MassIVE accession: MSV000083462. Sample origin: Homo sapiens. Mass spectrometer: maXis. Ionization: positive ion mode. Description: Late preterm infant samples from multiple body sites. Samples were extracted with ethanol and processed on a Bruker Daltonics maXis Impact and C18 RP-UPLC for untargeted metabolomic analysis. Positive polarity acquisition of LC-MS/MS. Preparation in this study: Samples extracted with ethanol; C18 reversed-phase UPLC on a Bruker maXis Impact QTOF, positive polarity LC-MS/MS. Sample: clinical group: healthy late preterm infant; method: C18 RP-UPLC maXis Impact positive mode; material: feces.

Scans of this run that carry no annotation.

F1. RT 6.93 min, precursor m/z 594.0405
85.1042  29, 89.0612  56, 102.0688  28, 121.0649  55, 133.0878  100, 144.0787  41, 147.0825  24, 149.0989  17,
165.0960  22, 166.0930  41, 177.1146  62, 188.1054  25, 221.1420  21, 247.2083  70, 251.0827  21, 277.1020  25,
291.2365  37, 313.1590  23, 363.1843  24, 407.2073  33, 451.2363  48, 495.2680  28, 592.3584  32

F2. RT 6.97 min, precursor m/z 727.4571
85.1035  2, 89.0621  6, 102.0695  2, 121.0674  3, 133.0894  13, 144.0811  4, 146.0984  2, 147.0835  2,
149.0990  2, 165.0933  2, 166.0948  4, 177.1162  6, 188.1086  3, 210.1226  2, 221.1435  2, 247.2118  8,
248.2141  2, 291.2398  6, 292.2455  1, 363.1872  2, 407.2165  3, 451.2416  5, 495.2682  3, 661.4109  1,
724.4446  6, 724.9489  5, 725.4568  3, 727.4531  100

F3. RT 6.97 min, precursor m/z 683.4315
89.0623  6, 102.0702  2, 121.0676  3, 124.0829  1, 133.0892  9, 144.0811  5, 147.0838  2, 165.0948  2,
166.0943  3, 177.1156  5, 188.1075  2, 221.1441  2, 247.2099  6, 275.1575  2, 291.2375  5, 337.1118  4,
338.1152  4, 363.1859  1, 365.1429  6, 366.1470  6, 367.1492  2, 407.2130  3, 451.2403  3, 495.2682  2,
680.4155  8, 680.9231  6, 681.4248  3, 683.4262  100

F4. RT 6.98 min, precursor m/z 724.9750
85.1035  18, 87.0468  11, 89.0620  62, 121.0666  20, 124.0838  10, 133.0894  100, 144.0799  29, 146.0973  10,
147.0837  16, 163.1143  8, 165.0924  15, 166.0952  22, 175.1000  11, 177.1165  59, 188.1079  14, 209.1221  8,
210.1210  11, 221.1442  19, 247.2114  59, 248.2125  9, 291.2381  45, 292.2434  12, 363.1847  13, 365.1470  10,
407.2166  26, 451.2421  28, 495.2662  18, 539.2961  8

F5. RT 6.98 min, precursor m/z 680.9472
85.1037  3, 89.0625  17, 102.0705  3, 121.0676  8, 124.0834  4, 133.0891  31, 144.0803  10, 147.0832  5,
149.0977  3, 165.0944  7, 166.0942  9, 175.1005  3, 177.1163  14, 188.1075  9, 210.1230  4, 221.1456  5,
247.2110  19, 248.2152  3, 275.1592  4, 291.2398  14, 337.1120  51, 338.1176  10, 365.1446  100, 366.1477  23,
367.1480  4, 407.2122  7, 451.2394  8, 495.2672  8

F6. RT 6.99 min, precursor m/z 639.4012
71.0883  1, 80.0576  1, 85.1039  1, 89.0622  5, 102.0712  1, 121.0680  4, 124.0841  1, 133.0888  9,
144.0801  3, 147.0845  2, 149.0989  1, 165.0952  2, 166.0943  2, 177.1166  4, 188.1087  2, 247.2106  5,
248.2157  1, 291.2381  4, 292.2412  1, 407.2122  3, 451.2415  3, 452.2460  1, 495.2673  2, 636.3876  11,
636.8898  8, 637.3933  3, 637.8867  1, 639.3983  100

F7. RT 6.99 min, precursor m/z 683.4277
85.1043  2, 89.0621  5, 102.0709  1, 121.0668  2, 124.0827  2, 133.0895  10, 144.0806  4, 147.0852  1,
149.1005  2, 166.0947  3, 177.1168  5, 188.1068  2, 210.1242  2, 221.1423  2, 247.2096  7, 291.2384  4,
337.1124  5, 338.1146  4, 365.1432  8, 366.1463  10, 367.1526  2, 407.2147  3, 451.2393  4, 495.2681  3,
680.4165  9, 680.9203  7, 681.4210  3, 683.4251  100

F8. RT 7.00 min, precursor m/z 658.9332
80.0578  13, 85.1033  14, 87.0471  18, 89.0623  70, 102.0709  25, 121.0677  44, 124.0851  11, 131.0748  16,
133.0895  100, 144.0814  49, 146.1010  12, 147.0835  21, 163.1145  12, 165.0931  21, 166.0929  34, 177.1162  87,
188.1076  22, 221.1434  25, 232.1334  14, 247.2106  94, 248.2126  20, 291.2394  72, 337.1119  12, 363.1871  19,
365.1423  26, 407.2126  46, 451.2394  49, 495.2690  32

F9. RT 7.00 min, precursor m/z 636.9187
71.0890  12, 85.1041  15, 89.0624  60, 102.0705  17, 117.0934  10, 121.0678  46, 124.0832  13, 133.0892  100,
144.0803  44, 147.0837  20, 149.0984  12, 165.0939  21, 166.0962  28, 177.1160  56, 188.1074  21, 209.1186  10,
221.1429  19, 247.2106  82, 248.2135  10, 291.2385  53, 292.2454  11, 337.1113  19, 363.1840  11, 407.2133  27,
451.2418  31, 452.2409  10, 495.2632  17, 596.3534  10

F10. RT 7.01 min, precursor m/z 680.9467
85.1037  3, 89.0614  8, 121.0668  3, 122.0679  2, 124.0844  2, 133.0901  14, 144.0801  6, 147.0835  3,
165.0961  3, 166.0932  4, 177.1161  10, 188.1064  3, 243.1041  2, 247.2121  9, 248.2154  2, 291.2410  5,
337.1120  51, 338.1147  11, 339.1189  2, 363.1861  3, 365.1447  100, 366.1462  18, 367.1499  4, 407.2137  4,
451.2407  4, 495.2636  3

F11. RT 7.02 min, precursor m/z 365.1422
105.0336  7, 149.0642  5, 243.1040  5, 275.1587  30, 293.1698  7, 363.2592  10, 365.1421  100

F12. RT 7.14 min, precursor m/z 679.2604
89.0620  2, 133.0878  3, 177.1142  2, 247.2065  3, 291.2323  3, 337.1093  64, 338.1106  14, 353.2062  2,
363.2547  46, 364.2581  9, 365.1404  100, 365.2632  3, 366.1460  23, 367.1443  3

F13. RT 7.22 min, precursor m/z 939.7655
339.2266  4, 357.2359  28, 358.2391  6, 375.2457  19, 376.2494  5, 635.4638  2, 639.4954  100, 640.4986  42,
641.4991  9

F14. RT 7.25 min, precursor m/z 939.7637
339.2238  7, 355.2134  3, 357.2357  31, 358.2334  6, 375.2463  26, 376.2536  5, 635.4687  4, 636.4561  3,
637.4798  5, 638.4764  3, 639.2799  2, 639.3614  2, 639.4940  100, 640.4982  42, 641.4935  9, 642.5027  3,
643.4832  3

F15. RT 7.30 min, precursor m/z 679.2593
337.1083  58, 338.1125  12, 339.2257  2, 357.2363  2, 365.1407  100, 366.1437  27, 367.1453  4, 677.4556  6

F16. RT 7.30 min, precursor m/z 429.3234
89.0607  5, 105.0373  6, 149.0631  10, 215.0179  7, 309.2825  14, 310.2859  6, 311.2979  5, 321.2131  5,
335.1963  8, 339.2239  14, 340.2295  7, 355.1992  8, 357.2392  16, 358.2444  12, 375.2418  4, 429.3250  100

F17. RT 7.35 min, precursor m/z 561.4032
89.0605  2, 105.0346  1, 133.0891  2, 315.1647  3, 333.1737  2, 558.3461  3, 561.4031  100

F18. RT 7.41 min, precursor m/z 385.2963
251.0766  3, 277.0995  3, 355.2191  3, 362.2360  3, 385.2962  100

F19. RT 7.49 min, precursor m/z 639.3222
89.0606  8, 133.0869  8, 177.1172  5, 217.1079  5, 325.1566  8, 325.2022  100, 326.2098  18, 337.1091  69,
338.1133  21, 339.1122  4, 355.2213  7, 356.2227  4, 441.1618  4, 445.2420  6, 591.3771  6, 605.2941  4,
636.4125  7, 637.3287  5

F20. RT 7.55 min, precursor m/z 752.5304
337.1125  3, 367.2043  2, 398.2603  3, 399.0834  2, 417.0943  3, 445.2336  3, 752.5287  100

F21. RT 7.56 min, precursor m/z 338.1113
149.0109  19, 251.0879  18, 277.0963  16, 293.2150  48, 338.1105  100

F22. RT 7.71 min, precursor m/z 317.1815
105.0346  35, 106.0380  4, 128.9883  3, 146.9968  4, 149.0608  100, 150.0641  7, 266.1266  2, 284.1339  4,
297.1436  2, 317.1812  24

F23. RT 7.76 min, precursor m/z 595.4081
149.0603  3, 247.0566  2, 284.1364  2, 317.1820  41, 318.1846  8, 335.1065  2, 335.1916  100, 336.1955  17,
337.1096  3, 337.1992  4, 339.1858  2, 353.2032  3, 593.3671  3

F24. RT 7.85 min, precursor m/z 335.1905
105.0340  41, 149.0611  100, 150.0655  32, 179.0096  20, 215.0250  29, 333.1520  15, 335.1937  21

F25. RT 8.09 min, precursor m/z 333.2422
105.0350  27, 149.0606  100, 150.0620  11, 165.0060  4, 167.0376  4, 169.0165  3, 174.9926  6, 189.0079  7,
331.1461  3, 333.2414  3

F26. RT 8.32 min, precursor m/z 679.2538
337.0518  2, 337.1071  50, 338.1096  8, 339.1136  2, 365.1383  100, 366.1418  19, 369.2156  2

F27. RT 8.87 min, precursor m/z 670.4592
117.0894  5, 175.1339  5, 311.2979  5, 337.1042  7, 389.2536  6, 447.2907  5, 670.4612  100

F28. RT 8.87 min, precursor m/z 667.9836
117.0916  55, 175.1304  71, 311.2956  86, 337.1074  100, 447.2895  60

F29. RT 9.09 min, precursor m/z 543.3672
337.1013  6, 543.3680  100

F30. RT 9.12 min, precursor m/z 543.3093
337.1097  4, 543.3117  100

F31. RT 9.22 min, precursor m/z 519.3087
517.3659  7, 519.3093  100

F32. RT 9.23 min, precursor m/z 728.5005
117.0920  5, 157.1028  5, 175.1314  3, 313.2011  2, 331.2193  2, 337.1081  7, 389.2548  3, 447.2939  5,
505.3314  6, 563.3705  3, 621.4228  2, 679.4616  3, 728.4997  100

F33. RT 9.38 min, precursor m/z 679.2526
184.0747  6, 337.1048  56, 338.1107  10, 365.1371  100, 366.1401  21, 367.1451  7, 677.4841  2

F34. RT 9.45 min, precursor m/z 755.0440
99.0795  42, 115.0752  34, 117.0925  79, 157.1021  37, 157.1227  37, 175.1347  32, 184.0724  25, 186.1259  53,
215.1467  35, 233.1724  22, 244.1653  39, 273.1893  23, 313.1964  29, 331.2098  23, 337.1042  27, 338.1066  28,
389.2507  60, 447.2941  81, 448.2943  30, 505.3394  100, 563.3796  51, 621.4203  46, 737.5091  23

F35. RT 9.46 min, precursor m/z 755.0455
81.0322  17, 115.0760  22, 117.0917  59, 157.1026  55, 175.1337  55, 184.0745  21, 186.1254  17, 215.1471  20,
233.1694  26, 313.1945  26, 331.2050  37, 337.1054  46, 371.2472  18, 389.2518  56, 447.2941  100, 448.3063  28,
505.3346  42, 506.3359  17, 563.3793  53, 564.3904  17, 619.4129  17, 621.4222  38, 679.4629  53, 680.4725  18,
737.4948  32

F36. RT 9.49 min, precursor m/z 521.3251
95.0883  5, 225.1096  26, 519.3991  8, 521.3261  100

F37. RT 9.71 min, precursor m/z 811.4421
184.0745  20, 337.0464  3, 337.1061  82, 338.1115  17, 365.1379  2, 497.2557  6, 497.3253  100, 498.3279  35,
499.3354  8, 809.4611  7

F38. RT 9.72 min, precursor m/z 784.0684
99.0782  27, 115.0756  21, 117.0935  19, 157.1208  28, 175.1338  41, 184.0749  100, 186.1213  16, 215.1476  17,
233.1785  29, 313.2018  21, 331.2119  16, 337.1107  27, 365.1374  16, 389.2494  20, 447.2949  48, 471.3110  25,
503.3219  23, 505.3325  27, 563.3721  21, 621.4230  29, 622.4209  18, 679.4519  21, 737.5155  19

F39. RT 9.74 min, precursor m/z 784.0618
115.0742  20, 175.1333  14, 184.0739  100, 331.2101  12, 447.3018  13, 563.3745  17, 621.4260  16, 737.4968  12

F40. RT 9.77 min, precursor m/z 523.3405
225.1106  6, 521.3874  7, 523.3413  100

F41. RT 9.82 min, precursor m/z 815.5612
117.0908  6, 157.1041  3, 175.1328  4, 184.0728  29, 186.1262  3, 215.1472  3, 233.1759  5, 313.1940  2,
331.2096  3, 337.1052  6, 338.1108  2, 365.1393  3, 389.2511  7, 447.2952  4, 448.2964  2, 505.3314  4,
563.3770  7, 621.4210  5, 622.4224  2, 652.5883  2, 679.4681  4, 680.4629  3, 737.4995  3, 738.4946  2,
795.5383  2, 815.5646  100

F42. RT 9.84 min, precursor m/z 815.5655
115.0752  1, 117.0913  6, 157.1039  3, 157.1223  4, 175.1339  4, 184.0726  15, 186.1252  4, 233.1739  2,
244.1683  2, 331.2114  2, 337.1034  5, 338.1100  2, 389.2527  4, 445.2716  1, 447.2945  7, 505.3324  6,
506.3308  1, 563.3752  6, 564.3804  2, 621.4192  5, 622.4272  3, 679.4586  4, 680.4766  2, 737.5057  3,
738.5049  2, 795.5472  3, 796.5523  2, 815.5661  100

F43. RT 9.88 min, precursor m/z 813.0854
99.0804  25, 117.0915  100, 157.1029  28, 175.1324  39, 184.0727  92, 186.1242  55, 233.1709  29, 244.1680  20,
313.1972  20, 331.2120  18, 337.1070  54, 389.2566  76, 447.2933  59, 448.2947  18, 503.3257  24, 505.3370  55,
506.3419  22, 563.3807  40, 564.3807  22, 621.4212  71, 622.4150  22, 652.5967  28, 679.4608  67, 680.4826  20,
737.5006  48, 738.5108  22, 795.5458  51, 796.5638  19

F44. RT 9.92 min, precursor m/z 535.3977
225.0711  2, 225.1100  45, 226.1136  6, 239.1261  42, 240.1298  6, 282.2794  6, 309.8135  4, 318.7929  6,
336.8065  9, 337.1084  3, 337.8066  3, 354.8132  2, 363.7877  2, 379.8111  2, 381.8009  10, 408.7884  5,
415.8056  4, 426.7972  11, 444.7993  3, 471.7878  2, 489.8091  4, 490.8017  2, 533.3978  3, 535.3989  100

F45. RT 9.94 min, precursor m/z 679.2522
337.1053  48, 338.1081  8, 365.1369  100, 366.1385  22, 367.1458  3, 677.4651  3

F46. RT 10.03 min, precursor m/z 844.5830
99.0808  2, 115.0748  4, 117.0912  4, 157.1039  5, 175.1293  3, 184.0746  2, 186.1240  8, 244.1627  3,
365.1363  2, 389.2559  6, 447.2994  6, 503.3213  2, 505.3361  7, 563.3762  7, 621.4241  9, 622.4334  4,
679.4543  4, 680.4587  2, 737.5044  6, 795.5468  5, 844.5883  100

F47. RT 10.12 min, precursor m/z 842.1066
99.0810  26, 115.0772  20, 117.0903  63, 157.1044  44, 175.1322  36, 177.1202  19, 186.1256  38, 233.1746  28,
331.2130  20, 337.1043  74, 338.1061  22, 365.1361  64, 366.1374  21, 389.2538  36, 447.2970  52, 499.3384  52,
500.3451  28, 503.3168  19, 505.3378  37, 525.3542  100, 526.3628  36, 563.3799  46, 621.4192  36, 679.4645  37,
735.4949  19, 737.5016  32, 738.5145  20, 795.5522  28

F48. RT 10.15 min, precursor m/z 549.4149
239.1249  46, 262.2570  39, 549.4093  100

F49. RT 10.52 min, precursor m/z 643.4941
333.2068  43, 334.2035  8, 335.2106  7, 337.2322  4, 640.4990  8, 641.4749  12, 643.4910  100

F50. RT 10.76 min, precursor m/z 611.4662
87.0453  1, 95.0851  2, 99.0807  2, 119.0844  1, 135.1164  3, 149.1318  1, 151.1116  1, 177.1257  1,
179.1440  9, 231.2119  2, 259.2038  1, 277.2175  11, 278.2156  3, 295.2331  2, 303.2337  2, 317.2108  57,
318.2128  10, 331.1817  4, 331.2256  57, 332.1918  1, 332.2285  12, 333.2347  4, 608.4191  4, 609.3425  2,
609.4247  3, 611.4659  100

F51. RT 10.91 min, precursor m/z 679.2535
243.0984  3, 307.2639  8, 337.1047  54, 338.1096  8, 365.1362  100, 366.1411  16
